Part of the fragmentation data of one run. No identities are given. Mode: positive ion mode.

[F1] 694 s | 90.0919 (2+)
<productMz>70.066 72.045 72.055 72.082 90.092</productMz>
<height>4.14 9.48 4.41 100.00 73.24</height>

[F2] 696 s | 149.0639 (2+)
<productMz>56.050 57.054 84.045 85.048 102.055 103.059 131.054 149.064</productMz>
<height>4.05 8.76 24.80 100.00 4.43 31.01 36.65 16.82</height>

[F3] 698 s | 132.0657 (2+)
<productMz>68.050 72.045 72.056 86.061 86.097 90.055 132.066</productMz>
<height>27.56 9.29 5.52 100.00 23.57 5.89 38.53</height>

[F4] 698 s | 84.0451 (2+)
<productMz>56.050 84.045</productMz>
<height>42.31 100.00</height>

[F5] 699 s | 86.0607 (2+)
<productMz>68.050 69.034 86.061</productMz>
<height>10.09 100.00 58.25</height>

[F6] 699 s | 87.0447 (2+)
<productMz>54.123 56.563 58.932 59.923 62.949 64.411 68.623 70.038 74.805 77.938 78.052 78.084 78.090 78.129 78.135 78.165 81.427 81.647 85.166 85.348 85.400 87.045 98.307 100.060</productMz>
<height>1.72 1.20 1.68 1.06 1.02 1.11 1.20 8.27 1.28 2.02 1.30 1.08 1.20 1.12 1.68 1.50 1.80 1.50 1.46 1.55 1.19 100.00 1.09 1.11</height>

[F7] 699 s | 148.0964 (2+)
<productMz>56.050 84.045 102.055 130.050</productMz>
<height>10.42 100.00 28.96 28.39</height>

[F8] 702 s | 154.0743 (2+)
<productMz>60.057 89.055 107.066 113.000 136.064 154.074</productMz>
<height>10.77 100.00 33.15 11.61 39.31 15.30</height>

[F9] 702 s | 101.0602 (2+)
<productMz>53.039 55.055 59.050 83.050 101.060</productMz>
<height>4.25 100.00 31.10 20.80 44.58</height>

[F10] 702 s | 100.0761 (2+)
<productMz>56.050 57.034 72.082 82.066 100.076</productMz>
<height>100.00 5.19 12.96 5.56 61.33</height>

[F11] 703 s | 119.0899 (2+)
<productMz>55.055 56.050 56.058 57.054 60.053 73.085 84.053 101.060 101.080 102.063 119.090</productMz>
<height>16.08 16.25 42.53 19.87 7.71 4.72 18.65 4.34 30.83 100.00 14.59</height>

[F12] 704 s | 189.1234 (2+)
<productMz>56.050 84.045 84.081 102.056 126.092 129.102 130.050 130.087 147.113 148.060 153.102 171.113 172.097 189.123</productMz>
<height>4.67 12.41 100.00 5.63 8.17 59.86 9.31 15.86 13.23 13.26 4.87 6.37 8.64 55.22</height>

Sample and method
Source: Homo sapiens
Mass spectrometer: Thermo Q Exactive HF hybrid Orbitrap
Sample: time: infancy; material: feces; clinical group: not peanut allergic (tolerant); chromatography: HILIC; SeQuant ZIC-pHILIC (150 x 2.1 mm,5um); allergic infant: Tolerant infant
Data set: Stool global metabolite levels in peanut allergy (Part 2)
